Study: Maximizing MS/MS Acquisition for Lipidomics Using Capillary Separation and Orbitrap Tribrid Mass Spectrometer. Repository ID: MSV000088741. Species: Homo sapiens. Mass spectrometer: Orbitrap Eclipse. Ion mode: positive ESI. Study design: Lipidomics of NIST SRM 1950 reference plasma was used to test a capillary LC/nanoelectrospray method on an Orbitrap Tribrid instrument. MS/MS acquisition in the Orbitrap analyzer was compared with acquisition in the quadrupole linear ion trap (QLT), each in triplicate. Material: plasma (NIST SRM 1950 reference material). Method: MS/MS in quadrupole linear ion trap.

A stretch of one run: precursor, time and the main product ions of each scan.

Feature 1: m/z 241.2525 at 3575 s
<masses>223.1050 56.9340 54.9760 97.0470 123.0780 70.9840 83.0950 69.0530 213.0291 109.1090 131.1260 159.0320 171.1391 81.0640</masses>
<heights>999 799 638 452 430 421 419 412 407 342 327 308 303 296</heights>

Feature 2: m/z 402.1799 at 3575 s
<masses>298.1780 149.0710 241.9960 241.0760 70.9630 151.0640 228.0770 387.3111 226.7770 226.0401 56.9040 227.1201 239.9250 224.0960</masses>
<heights>999 918 861 824 667 663 579 556 537 463 441 408 398 386</heights>

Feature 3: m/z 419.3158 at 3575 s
<masses>171.0950 172.0480 403.1150 57.0261 221.1261 149.0100 374.1720 84.9390 395.1011 95.0020 96.9560 374.7890 314.8200 290.9491</masses>
<heights>999 531 408 230 188 151 130 108 77 68 67 64 62 53</heights>

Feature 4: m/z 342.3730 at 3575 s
<masses>57.0370 85.0580 90.9080 342.3700 100.1080 71.0500 225.9830 227.1430 111.0010 82.9840 99.0140 72.9270 74.0090 219.0651</masses>
<heights>999 674 647 553 518 444 442 380 375 315 311 309 301 266</heights>

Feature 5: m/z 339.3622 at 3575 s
<masses>56.9560 321.1760 110.9770 209.2221 94.9240 83.0810 69.0290 84.9980 135.0871 125.0901 237.1650 279.2881 160.9610 146.8971</masses>
<heights>999 567 536 469 408 407 367 338 294 278 233 215 214 205</heights>

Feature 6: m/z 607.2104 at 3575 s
<masses>239.9671 238.8670 221.1180 225.0310 226.1281 149.0940 167.0770 295.9311 298.9961 511.5640 348.0730 220.7840 527.9970 299.8820</masses>
<heights>999 799 754 635 580 525 416 344 333 302 284 272 260 245</heights>

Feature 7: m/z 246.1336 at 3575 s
<masses>115.0400 162.0350 69.0100 83.0900 55.0030 111.0410 101.0191 164.1081 81.0191 111.9981 147.0930 131.9250 217.9590 141.0291</masses>
<heights>999 580 326 312 241 223 197 196 173 151 138 137 134 112</heights>

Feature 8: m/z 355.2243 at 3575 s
<masses>285.0120 91.0910 73.0611 268.8470</masses>
<heights>999 608 601 165</heights>

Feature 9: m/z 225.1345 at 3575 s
<masses>105.0650 54.9411 81.0100 79.0351 146.9651 56.9821 197.1640 68.9751 95.0610 208.9500 98.9550 97.0430 164.9940</masses>
<heights>999 892 318 129 113 100 97 92 74 65 63 61 54</heights>

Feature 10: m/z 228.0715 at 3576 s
<masses>55.0020 56.9900 59.9110 55.9960 88.0280 72.9780 209.9680 71.0760 218.2250 95.0790 200.0060 80.9841 123.1200 121.9370</masses>
<heights>999 665 562 452 344 302 273 242 196 190 184 167 162 160</heights>

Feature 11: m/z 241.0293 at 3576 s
<masses>215.9740 157.9900 160.0570 86.0610 213.9190 57.0330 113.9901 175.9530 87.9271 157.0981 95.8791 74.0761 147.1250 112.9740</masses>
<heights>999 748 538 460 343 340 287 258 223 151 122 119 114 110</heights>

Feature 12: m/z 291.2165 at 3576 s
<masses>100.9980 58.9550 149.0380 56.9450 123.0170 54.9780 218.8511</masses>
<heights>999 144 138 109 91 48 44</heights>

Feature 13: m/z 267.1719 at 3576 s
<masses>56.9730 99.0700 84.9691 123.0810 249.0460 213.0060 221.2380 81.0640 159.0501 243.9090 127.1301 97.1021 82.9381 230.8720</masses>
<heights>999 797 721 706 676 600 499 488 425 396 369 362 339 304</heights>

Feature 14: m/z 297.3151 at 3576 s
<masses>227.9451 72.9621 54.9751 226.0650 283.8540 99.0980 284.2031 70.9590 56.8931 87.9720 110.8731 92.1201 226.9910 91.0280</masses>
<heights>999 645 490 399 341 303 285 281 261 215 214 210 184 167</heights>

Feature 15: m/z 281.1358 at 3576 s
<masses>266.9820 73.0180 264.9720 91.0070 150.9520 56.9811 123.1040 149.9960 97.0350 81.0061 95.1080 225.1191 221.0841 239.2861</masses>
<heights>999 698 419 399 357 318 280 237 196 186 170 165 164 160</heights>

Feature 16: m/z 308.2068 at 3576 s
<masses>58.9060 56.9530 117.0461</masses>
<heights>999 113 78</heights>

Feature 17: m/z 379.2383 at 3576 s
<masses>249.8320 250.1921 56.9951 232.1421 71.0050 120.9990 319.3750 188.2321 321.1001 135.0470 238.1910 185.0490 216.1291 175.1860</masses>
<heights>999 609 565 516 433 297 233 229 216 214 214 190 189 184</heights>

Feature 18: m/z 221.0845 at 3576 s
<masses>149.0000 91.0260 72.9481 177.0150 93.0591 208.9770 75.0021</masses>
<heights>999 180 146 70 69 55 49</heights>

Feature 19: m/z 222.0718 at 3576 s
<masses>204.0350 73.0260 91.0461 92.0100 73.9810 86.9480 162.0290 94.9491 83.0100 96.0361 166.1040 201.9251 124.0870 137.9300</masses>
<heights>999 755 742 458 404 97 68 64 62 59 57 48 48 42</heights>

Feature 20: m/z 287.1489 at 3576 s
<masses>99.0540 269.0240 68.8931 111.1430 161.9860 72.9680 218.0160 117.0071 163.0300 64.9930 85.0370 171.8871 173.8111 166.9700</masses>
<heights>999 314 312 303 285 166 119 95 95 91 80 79 75 71</heights>

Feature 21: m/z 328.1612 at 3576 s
<masses>239.0410 221.1140 225.0490 98.9950 153.9410 232.9380 216.1960 72.9370 57.0590 251.0400 153.0210 90.8610 251.7911 275.1630</masses>
<heights>999 870 415 326 126 75 71 70 68 67 61 56 52 52</heights>

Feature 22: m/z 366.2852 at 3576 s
<masses>100.9431 56.9191 58.9160 88.0420 156.9571 164.0780 138.0440 142.0850 84.9420 238.8991 117.0870 260.8900 284.2120 268.8600</masses>
<heights>999 788 645 253 249 193 193 141 120 115 108 94 91 89</heights>

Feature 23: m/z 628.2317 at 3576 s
<masses>354.9760 227.0140 224.9810 222.9720 299.0790 226.1271 148.9720 373.0231 371.1871 241.2040 228.9460 296.7890 300.8370 297.2681</masses>
<heights>999 686 599 567 517 412 395 368 313 300 279 261 249 244</heights>

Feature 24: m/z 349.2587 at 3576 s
<masses>228.9951 147.0571 56.9330 148.9471 271.3170 270.8750 331.1991 230.9750 98.8790 246.8821 261.1241 215.1431</masses>
<heights>999 527 201 123 109 69 66 52 52 49 44 43</heights>

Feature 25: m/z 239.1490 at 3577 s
<masses>57.0240 223.1630 97.0490 83.0880 109.0291 69.0681 105.0150 70.9980 54.9041 141.0201 100.0790 213.0440 125.0670 135.0541</masses>
<heights>999 860 851 829 779 771 721 697 693 503 486 474 438 436</heights>

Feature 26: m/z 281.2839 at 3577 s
<masses>266.9391 91.1230 73.0490 56.9120 265.2450 95.0460 68.9500 264.8430 225.0910 71.0150 150.0361 85.0010 165.1870 109.1230</masses>
<heights>999 699 565 338 307 270 265 222 214 207 178 172 170 168</heights>

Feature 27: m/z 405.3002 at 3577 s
<masses>148.9761 71.0740 298.0341 85.0490 228.1070 56.9060 99.0231 225.1211 297.1140 335.3751 281.9300 240.0111 369.0640 299.9471</masses>
<heights>999 519 365 325 287 271 233 226 199 179 170 168 165 165</heights>

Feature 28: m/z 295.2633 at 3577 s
<masses>224.9850 73.0591 91.0720 227.0141</masses>
<heights>999 205 204 145</heights>

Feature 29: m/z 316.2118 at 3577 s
<masses>140.0081 148.9980 202.9971 204.1200 90.9320 139.1060 216.1470 69.0190 259.9290 54.9651 81.0131 227.0681 92.0340 56.9140</masses>
<heights>999 924 877 866 826 732 696 674 639 632 632 609 589 503</heights>

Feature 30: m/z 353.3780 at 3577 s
<masses>99.0040 56.9260 100.0950 97.0320 84.9700 70.9241 114.9521 137.0670 83.0840 54.8990 282.8921 157.1290 229.9621 211.1750</masses>
<heights>999 853 730 594 540 532 357 340 286 224 189 172 166 164</heights>

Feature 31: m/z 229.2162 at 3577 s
<masses>100.0721 108.0480 69.0400 114.0640 54.9040 115.0580 151.0351 88.0331 95.0370 57.0240 82.9900 72.9310 100.9690</masses>
<heights>999 402 149 108 106 95 84 67 64 52 43 42 41</heights>

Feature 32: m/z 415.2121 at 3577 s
<masses>345.0920 119.1260 72.9371 90.9161 397.2831 344.4171 56.9550 257.1440 293.0950 220.1820 134.9950 369.2430 305.1230 282.8390</masses>
<heights>999 699 647 404 84 71 59 59 58 57 52 52 45 40</heights>

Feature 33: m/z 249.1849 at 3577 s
<masses>232.0550 101.0210 162.0891 56.9780 58.9680 206.1261 81.0360 79.0410 148.0091 85.9670 129.0761 81.9561 99.0761 185.9540</masses>
<heights>999 933 885 866 750 607 569 523 501 435 402 386 370 363</heights>

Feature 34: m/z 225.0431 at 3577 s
<masses>54.9771 83.0760 73.0001 209.1070</masses>
<heights>999 578 230 91</heights>

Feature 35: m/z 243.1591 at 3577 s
<masses>113.1310 160.9931 201.9720 225.1770 148.9290 120.9980 158.8850 123.1631 80.9670 56.9670 172.9131 186.9631 105.0511 69.0640</masses>
<heights>999 571 564 449 448 445 404 390 350 329 303 296 294 286</heights>

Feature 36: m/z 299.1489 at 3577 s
<masses>281.0240 283.0700 57.0100 55.0020 83.0611 257.2201 285.0951 228.9540 98.9110 66.8840 69.0520 71.0330 110.9671 121.0300</masses>
<heights>999 465 309 229 146 133 129 121 117 113 93 90 85 74</heights>

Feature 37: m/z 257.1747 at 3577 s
<masses>56.9560 108.0000 142.0991 136.0610 83.1071 120.9130 183.0970 68.9360 85.0930 140.9991 121.9920 88.8790 67.0270 81.0050</masses>
<heights>999 866 548 450 431 416 392 388 378 357 298 296 282 249</heights>

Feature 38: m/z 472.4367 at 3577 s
<masses>143.1721 90.9481 232.7870 202.0610 357.1501 454.2810 278.9240 147.0430 272.0130 198.9340 243.2390 437.4181 454.6801 292.8750</masses>
<heights>999 796 795 715 691 689 665 584 559 552 550 548 540 491</heights>

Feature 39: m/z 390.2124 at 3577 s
<masses>354.9660 355.2740 99.0861 166.9521 373.0140 357.1490 248.8730 187.0031 270.8910 249.2480 266.9600 321.9720 226.2200 165.1030</masses>
<heights>999 408 298 247 245 232 226 209 195 186 183 172 162 159</heights>

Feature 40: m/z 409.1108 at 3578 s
<masses>229.0240 271.0370 349.1591 391.0830 210.9740 362.7981</masses>
<heights>999 462 67 61 55 46</heights>

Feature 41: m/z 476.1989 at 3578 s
<masses>372.1291 298.1201 225.9911 241.1100 302.0940 151.0110 241.9930 299.9460 239.9910 300.9130 239.0150 296.9610 222.1430 226.9571</masses>
<heights>999 990 964 691 633 618 567 557 532 513 499 491 422 409</heights>

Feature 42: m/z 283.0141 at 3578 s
<masses>142.0641 88.1001 54.9481</masses>
<heights>999 376 103</heights>

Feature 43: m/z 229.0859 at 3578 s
<masses>100.1131 108.1420 69.0850 114.0710 151.0250 115.0950 95.1111 56.9991 83.0060 88.0110 109.0661 123.1001 211.0510 104.9920</masses>
<heights>999 548 277 179 142 122 107 92 91 83 75 70 61 60</heights>

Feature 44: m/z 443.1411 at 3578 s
<masses>203.1620 185.0020 139.0560 71.0130 56.9780 315.2320 121.0911</masses>
<heights>999 229 148 126 78 53 47</heights>

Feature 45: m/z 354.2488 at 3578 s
<masses>87.0770 58.9570 88.1240 103.0370 336.2210 100.1071 99.0671 56.9450 85.0731 337.2401 116.9751 101.0930 210.2110 232.8441</masses>
<heights>999 657 453 443 261 258 257 242 228 210 197 186 172 154</heights>

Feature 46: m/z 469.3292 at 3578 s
<masses>141.9081 328.8570 167.0981 307.9260 450.7930 423.3151 213.0620 214.0871 329.2800 408.8611 231.1350 114.0930 241.0981 348.1950</masses>
<heights>999 376 358 340 322 322 321 302 288 283 276 259 248 245</heights>

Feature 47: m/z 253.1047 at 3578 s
<masses>197.0420 140.9660 99.0130 57.0310 179.0920 81.0890 122.9860 109.1360 107.0561 97.0431 228.9920 58.9620 84.9640 121.1381</masses>
<heights>999 763 735 484 375 296 278 247 238 233 221 177 160 160</heights>

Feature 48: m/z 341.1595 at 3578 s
<masses>162.9870 91.0970 72.9580 104.9261 220.1330 326.8250 201.9810 56.9810 327.1841 93.0290 325.0660 109.0400 100.9871 98.9711</masses>
<heights>999 777 580 522 469 280 245 239 218 198 135 132 127 118</heights>

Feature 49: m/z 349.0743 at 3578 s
<masses>147.0750 229.0090 57.0260 148.9240 270.9620 281.0581 242.3071 285.0370 112.9030 81.0381 84.8770 277.1571 96.9781 177.0310</masses>
<heights>999 410 221 182 108 80 58 55 55 49 49 46 44 43</heights>

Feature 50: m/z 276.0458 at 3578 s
<masses>99.1141 203.9680 222.1340 95.0770 174.9030 134.8931 234.1240 161.0430 171.0170 223.1791 145.0160 187.1280 107.0681 112.9530</masses>
<heights>999 490 485 247 165 150 140 135 120 100 100 92 88 87</heights>

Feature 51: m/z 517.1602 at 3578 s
<masses>239.0950 221.0670 224.9871 90.9910 295.1861 354.8340 355.2810 227.0830 359.2771 358.8000 294.8150 351.0460 357.9990 452.8490</masses>
<heights>999 679 558 280 154 125 109 104 81 79 63 60 56 55</heights>

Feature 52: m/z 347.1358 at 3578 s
<masses>329.0770 223.9570 98.9421 287.0460 291.0850 90.9820 108.0090 187.2410 252.9491 222.1101 86.9051 132.9410 109.0360 242.8280</masses>
<heights>999 756 706 689 553 532 522 379 375 373 362 360 357 353</heights>

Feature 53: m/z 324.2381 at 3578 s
<masses>58.9740 97.1230 101.0971 87.1160 120.9321 135.1061 240.1981 217.1531 133.0910 151.9950 159.2080 145.1880 181.0281 210.8520</masses>
<heights>999 775 696 583 324 294 283 264 245 231 227 225 224 221</heights>

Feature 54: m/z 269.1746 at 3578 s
<masses>99.0660 54.9651 56.9860 82.9900 69.0190 211.0440</masses>
<heights>999 299 106 79 50 40</heights>

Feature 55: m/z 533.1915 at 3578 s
<masses>221.0810 225.0300 240.0280 300.1170 239.1200 222.1491 226.0710 299.1201 149.0391 73.0271 166.9930 282.0140 149.9791 314.2630</masses>
<heights>999 739 734 533 513 400 347 328 304 218 169 162 155 150</heights>

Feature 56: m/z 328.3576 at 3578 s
<masses>239.0890 221.1050 225.1320 57.0041 224.7980 73.0280 95.0670 204.0920 154.1650 226.9401 215.2160 134.9770 234.1601 113.0571</masses>
<heights>999 586 155 138 134 78 52 51 45 45 44 44 43 43</heights>

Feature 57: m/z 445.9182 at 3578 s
<masses>359.9590 99.0110 358.9490 73.0130 341.9980 148.9711 208.9630 326.0630 166.9731 73.9900 226.0260 344.0440 92.0390 324.9970</masses>
<heights>999 775 424 263 233 135 105 100 89 68 66 60 53 52</heights>

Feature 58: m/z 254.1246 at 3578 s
<masses>95.0790 56.9861 198.0771 236.1470 161.0691 137.1001 194.9250 105.0791 73.0980 209.1250 217.9691 124.1340 96.9800 99.0160</masses>
<heights>999 488 355 344 344 284 257 205 187 181 178 170 163 161</heights>

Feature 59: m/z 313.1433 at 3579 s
<masses>139.0290 203.0790 226.1260 91.0800 149.0360 92.0471 56.9741 70.9491 54.9180 121.0850 81.0920 185.0211 69.0410 225.0330</masses>
<heights>999 805 765 719 608 451 383 369 368 367 324 279 246 202</heights>

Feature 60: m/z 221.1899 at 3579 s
<masses>91.0701 73.0041 94.9490 179.0791 137.0531 75.0130</masses>
<heights>999 931 135 51 51 41</heights>

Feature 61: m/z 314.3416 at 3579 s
<masses>91.1050 92.0891 225.0930 54.9151 148.9790 149.9921 81.0370 99.1050 56.9810</masses>
<heights>999 546 542 439 396 309 216 71 54</heights>

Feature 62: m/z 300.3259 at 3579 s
<masses>57.0420 82.9910 122.9530 85.0910 69.0350 70.8931 281.9700 89.0361 265.2880 121.0661 177.0341 137.0260 97.1230 111.1241</masses>
<heights>999 792 715 573 558 520 462 446 394 343 342 305 280 271</heights>

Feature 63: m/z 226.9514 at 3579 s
<masses>54.9411 83.0191 72.9611 209.1070</masses>
<heights>999 497 208 60</heights>

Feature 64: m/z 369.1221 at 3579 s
<masses>285.9590 72.9791 129.0880 111.0281 91.0540 355.9260 101.0070 284.9821 147.0011 129.9561 92.0800 148.9870 112.0280 151.0450</masses>
<heights>999 914 842 817 652 424 420 397 379 344 328 257 236 216</heights>

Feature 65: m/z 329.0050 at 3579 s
<masses>91.0230 148.9610 98.8931 223.0630 241.1260 227.0131 225.0010 266.7010 137.0200 220.8670 99.9291 79.9990 269.0520 222.0640</masses>
<heights>999 749 521 203 184 123 115 108 107 89 86 71 54 52</heights>

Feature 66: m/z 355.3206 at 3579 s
<masses>285.0010 91.0330 72.9751 268.9561</masses>
<heights>999 694 536 138</heights>

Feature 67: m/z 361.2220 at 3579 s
<masses>128.9380 185.0421 162.9110 343.1520 73.0611 180.0140 142.8970 315.2370 291.1581 261.2650 271.1300 325.2000 224.9440 346.9980</masses>
<heights>999 374 362 319 243 198 189 189 189 182 168 163 158 149</heights>

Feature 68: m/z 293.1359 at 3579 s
<masses>101.1021 149.0650 58.9310 56.9340 95.0620 275.1870 222.0650 70.9650 257.1620 192.8660 137.0751 130.9650 201.7751</masses>
<heights>999 170 83 58 57 53 53 45 44 43 43 41 41</heights>

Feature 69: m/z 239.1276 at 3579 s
<masses>69.0130 222.9891 96.9671 56.9020 83.0920 95.0680 54.9881 114.0361 109.0100 156.9351 81.0850 107.0610 121.0600 195.1301</masses>
<heights>999 972 843 797 700 649 595 544 516 477 444 438 436 383</heights>

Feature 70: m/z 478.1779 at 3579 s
<masses>371.1890 300.9960 239.0100 222.9960 240.9771 297.0980 149.0150 225.0130 226.9801 220.9601 299.0110 166.9310 240.1020 226.0110</masses>
<heights>999 795 766 746 744 660 643 587 586 565 474 411 302 296</heights>

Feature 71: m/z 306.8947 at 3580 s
<masses>121.0051 212.9920 99.0940 90.9271 149.0810 271.2140 289.2650 288.9260 205.2091 145.0350 158.9280 229.0851 219.1311 237.7561</masses>
<heights>999 364 139 128 113 63 62 60 57 55 52 51 51 50</heights>

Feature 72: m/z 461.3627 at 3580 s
<masses>149.0161 239.0000 241.1280 227.1610 226.1450 223.1601 301.1350 221.0401 226.7970 91.0710 224.8530 167.1741 225.1980 169.0451</masses>
<heights>999 705 683 615 572 558 549 547 497 467 460 405 356 325</heights>

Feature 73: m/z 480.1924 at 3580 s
<masses>299.0820 297.2880 225.0041 169.0130 229.0700 462.2281 383.7360 223.1260 227.1100 373.1080 241.0290 314.7301 222.8100 436.2060</masses>
<heights>999 700 673 525 493 485 392 364 355 327 324 297 286 276</heights>

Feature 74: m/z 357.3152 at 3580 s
<masses>286.8740 72.9950 90.9641 98.9230 339.0681 74.9600 285.9030 250.8261 284.9341 186.9511 91.9940 54.9690 87.0081 283.2520</masses>
<heights>999 721 658 521 149 131 126 105 102 93 90 88 85 84</heights>

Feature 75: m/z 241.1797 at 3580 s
<masses>83.0160 54.9360 57.0500 223.0871 97.0441 69.0360 121.0950 109.0721 71.0501 139.0510 135.0370 94.9970 111.0820 104.9570</masses>
<heights>999 917 917 810 749 727 523 492 446 430 390 388 381 379</heights>

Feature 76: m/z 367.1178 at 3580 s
<masses>244.0520 225.9910 85.0291 58.9500 56.9160</masses>
<heights>999 480 126 82 64</heights>

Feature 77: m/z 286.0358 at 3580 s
<masses>219.0860 144.9290 269.9230 162.9440 216.9000 57.0410 99.1240 160.9440 71.0080 142.1551 245.0650 170.9581 263.2590 244.7550</masses>
<heights>999 800 747 740 460 434 388 336 214 207 183 177 174 171</heights>

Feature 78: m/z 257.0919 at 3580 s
<masses>142.0851 99.0650 70.9030 68.9970 54.9050 107.9870 85.0361 136.0560 214.9751 149.0500 211.2210 83.0520 81.0220 100.8951</masses>
<heights>999 627 479 433 372 365 364 289 263 249 246 238 212 202</heights>

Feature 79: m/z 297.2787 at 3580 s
<masses>226.9890 225.1040 54.9421 91.0550 73.0520 283.0250 81.0730 57.0060 229.0590 226.1630 71.0100 85.0140 97.0270 280.9110</masses>
<heights>999 576 559 360 340 339 329 254 171 148 136 120 98 96</heights>

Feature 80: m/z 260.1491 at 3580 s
<masses>113.0660 54.9491 85.0700 98.9440 214.1940 159.8531 183.1071 225.1800 216.0640 83.1170</masses>
<heights>999 492 86 80 71 64 52 49 41 41</heights>

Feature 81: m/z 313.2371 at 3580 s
<masses>148.9610 99.0380 54.9580 224.9921</masses>
<heights>999 261 56 53</heights>

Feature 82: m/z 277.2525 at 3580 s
<masses>235.1570 157.0240 159.0510 177.1650 56.9310 171.0081 221.0040 99.1080 128.9990 54.9200 68.9801 188.9661 183.0231 131.0970</masses>
<heights>999 459 269 234 203 160 147 146 140 132 121 112 111 110</heights>

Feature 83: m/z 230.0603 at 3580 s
<masses>230.0591 100.1221 101.1031 202.1490 115.0340 68.9540 89.0120 70.0550 114.0610 87.9581 212.0210 109.0510 184.0880 186.0830</masses>
<heights>999 694 599 135 128 102 101 86 73 71 67 65 65 62</heights>

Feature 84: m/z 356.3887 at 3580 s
<masses>72.9660 91.0271 285.8441 286.1800 56.9370 270.0060 74.0560 284.8400 92.0150 161.0360 176.9201 248.9900 285.1710 252.9351</masses>
<heights>999 801 679 534 295 287 270 247 194 157 136 128 102 91</heights>

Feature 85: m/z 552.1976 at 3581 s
<masses>239.0641 240.9841 221.0681 240.0890 225.0560 371.0951 223.0500 227.0940 295.0361 299.0360 297.0471 301.1140 167.0840 226.0060</masses>
<heights>999 633 618 528 470 460 448 375 374 362 343 315 249 237</heights>

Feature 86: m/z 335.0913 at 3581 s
<masses>335.0941 148.9610 121.0680 316.9201 241.2450 240.8370 95.0140 307.1110 70.9570 199.1071 168.2020 134.0030 177.0210 201.0580</masses>
<heights>999 304 181 79 72 62 38 28 26 25 23 23 22 19</heights>

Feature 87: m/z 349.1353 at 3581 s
<masses>147.0090 228.8880 148.9890 99.0720 119.1130 84.9881 109.0411 137.1060 70.9481 291.1811 125.0080 292.7331 123.0180 225.1480</masses>
<heights>999 273 180 115 84 59 58 57 55 53 51 49 49 48</heights>

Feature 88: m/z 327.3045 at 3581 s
<masses>98.9441 233.0511 153.0270 250.9361 174.9470 95.0020 229.1370 228.1341 85.0730 137.1500 105.0531 57.0330 70.9980 76.9630</masses>
<heights>999 225 221 148 137 71 61 55 48 46 44 43 42 41</heights>

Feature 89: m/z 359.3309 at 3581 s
<masses>99.0390 100.0850 270.1560 226.2221 54.9270 72.9971 177.0320</masses>
<heights>999 418 160 84 66 50 45</heights>

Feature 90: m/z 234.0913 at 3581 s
<masses>173.0090 217.1010 155.0280 111.1300 199.2240 88.9890 100.9571 55.0040 57.0230 42.9160 128.9741 147.0240 71.0250 82.9570</masses>
<heights>999 765 623 386 166 153 129 128 85 79 72 71 70 67</heights>

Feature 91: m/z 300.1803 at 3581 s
<masses>56.9871 281.9990 84.9170 283.8051 85.9880 159.0271 71.0010 149.0750 83.0440 197.0850 264.9951 282.3400 177.2141 120.9500</masses>
<heights>999 946 749 587 550 521 429 400 394 368 355 327 306 305</heights>
